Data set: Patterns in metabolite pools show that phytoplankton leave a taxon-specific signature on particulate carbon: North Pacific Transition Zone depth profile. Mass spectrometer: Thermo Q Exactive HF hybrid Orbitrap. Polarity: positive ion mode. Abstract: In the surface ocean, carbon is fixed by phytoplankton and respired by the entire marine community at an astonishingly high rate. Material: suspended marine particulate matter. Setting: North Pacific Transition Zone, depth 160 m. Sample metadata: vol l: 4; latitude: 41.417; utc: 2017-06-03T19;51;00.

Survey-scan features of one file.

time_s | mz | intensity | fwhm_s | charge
881 | 584.913 | 4.2e5 | 27 | -
881 | 626.889 | 4.1e5 | 35 | 1
881 | 395.950 | 3.4e5 | 35 | -
881 | 232.991 | 3.3e5 | 21 | -
881 | 252.964 | 2.5e5 | 19 | -
882 | 461.928 | 7.8e5 | 46 | -
882 | 535.895 | 4.9e5 | 29 | 1
883 | 116.144 | 5.7e5 | 5 | -
883 | 585.861 | 3.7e5 | 39 | -
884 | 333.968 | 6.1e5 | 39 | -
889 | 61.040 | 5.9e5 | 16 | -
890 | 422.898 | 8.3e5 | 46 | -
890 | 223.005 | 3.5e5 | 54 | -
891 | 260.001 | 1.2e6 | 55 | -
892 | 462.929 | 2.8e5 | 42 | -
895 | 61.040 | 7.3e5 | 10 | -
898 | 244.024 | 2.6e7 | 56 | 1
898 | 84.081 | 5.8e5 | 80 | 1
898 | 404.987 | 4.0e5 | 53 | 1
898 | 463.925 | 3.7e5 | 45 | -
899 | 144.982 | 1.3e7 | 635 | 1
899 | 265.003 | 7.1e5 | 56 | -
901 | 246.021 | 4.3e6 | 56 | -
901 | 124.087 | 6.3e5 | 23 | -
901 | 170.582 | 3.0e5 | 19 | -
904 | 161.970 | 4.0e5 | 55 | -
905 | 363.960 | 6.1e5 | 54 | -
905 | 99.056 | 2.5e5 | 368 | -
909 | 292.014 | 4.2e5 | 56 | -
910 | 250.988 | 7.0e6 | 61 | -
910 | 146.980 | 5.8e6 | 636 | 1
910 | 268.014 | 7.0e5 | 65 | -
910 | 386.931 | 5.6e5 | 54 | -
910 | 385.935 | 4.7e5 | 55 | -
910 | 218.975 | 4.0e5 | 54 | -
910 | 338.342 | 3.7e5 | 136 | -
910 | 119.090 | 3.5e5 | 83 | -
913 | 384.934 | 1.5e6 | 49 | -
913 | 130.967 | 3.3e5 | 87 | -
914 | 202.997 | 8.4e6 | 57 | 1
914 | 282.279 | 3.5e5 | 51 | -
915 | 242.977 | 4.4e5 | 49 | -
917 | 327.993 | 4.0e5 | 42 | 1
917 | 304.977 | 2.5e5 | 31 | -
919 | 286.001 | 5.2e5 | 46 | 1
920 | 284.003 | 1.7e6 | 51 | -
922 | 348.967 | 1.4e6 | 53 | 1
922 | 61.040 | 9.9e5 | 22 | -
923 | 285.004 | 4.5e5 | 46 | -
924 | 350.964 | 4.4e5 | 46 | -
924 | 224.979 | 2.6e5 | 45 | -
925 | 90.092 | 4.6e5 | 29 | -
927 | 61.040 | 8.1e5 | 5 | -
930 | 165.071 | 9.2e5 | 59 | -
931 | 82.014 | 1.2e6 | 29 | -
943 | 90.092 | 4.9e5 | 66 | -
944 | 166.046 | 3.0e6 | 63 | -
944 | 183.033 | 2.7e5 | 138 | -
945 | 82.014 | 1.2e6 | 15 | -
946 | 61.040 | 9.9e5 | 27 | -
946 | 112.087 | 5.4e5 | 41 | -
948 | 101.071 | 3.0e5 | 79 | -
950 | 184.030 | 1.1e6 | 157 | -
950 | 112.087 | 5.7e5 | 9 | -
952 | 165.064 | 3.3e5 | 4 | -
953 | 141.006 | 4.1e5 | 138 | -
954 | 182.032 | 3.1e6 | 398 | -
954 | 119.090 | 3.8e5 | 29 | -
957 | 82.014 | 1.3e6 | 14 | -
957 | 61.040 | 9.4e5 | 9 | -
960 | 112.087 | 5.5e5 | 8 | -
960 | 165.064 | 3.4e5 | 6 | -
966 | 84.081 | 5.1e5 | 78 | -
968 | 61.040 | 7.5e5 | 4 | -
970 | 112.087 | 5.7e5 | 46 | -
970 | 183.098 | 2.5e5 | 404 | -
983 | 166.046 | 2.5e6 | 10 | -
987 | 166.046 | 2.8e6 | 14 | -
987 | 61.040 | 1.0e6 | 40 | -
991 | 165.064 | 3.4e5 | 12 | -
1001 | 90.092 | 4.3e5 | 15 | -
1013 | 62.061 | 4.5e6 | 419 | -
1013 | 82.014 | 1.4e6 | 77 | -
1013 | 61.040 | 9.5e5 | 6 | -
1019 | 116.144 | 7.3e5 | 231 | -
1023 | 61.040 | 9.0e5 | 10 | -
1027 | 90.092 | 4.7e5 | 42 | -
1029 | 165.064 | 3.7e5 | 37 | -
1032 | 88.076 | 3.3e5 | 61 | -
1033 | 112.087 | 5.9e5 | 56 | -
1034 | 101.071 | 2.9e5 | 58 | -
1041 | 237.911 | 3.0e5 | 506 | -
1045 | 61.040 | 1.1e6 | 23 | -
1047 | 166.046 | 3.0e6 | 62 | -
1047 | 84.081 | 4.1e5 | 26 | -
1047 | 207.073 | 3.8e5 | 421 | -
1065 | 175.119 | 7.0e5 | 19 | 1
1065 | 114.092 | 5.0e5 | 250 | -
1068 | 112.087 | 5.5e5 | 5 | -
1068 | 84.081 | 4.2e5 | 12 | -
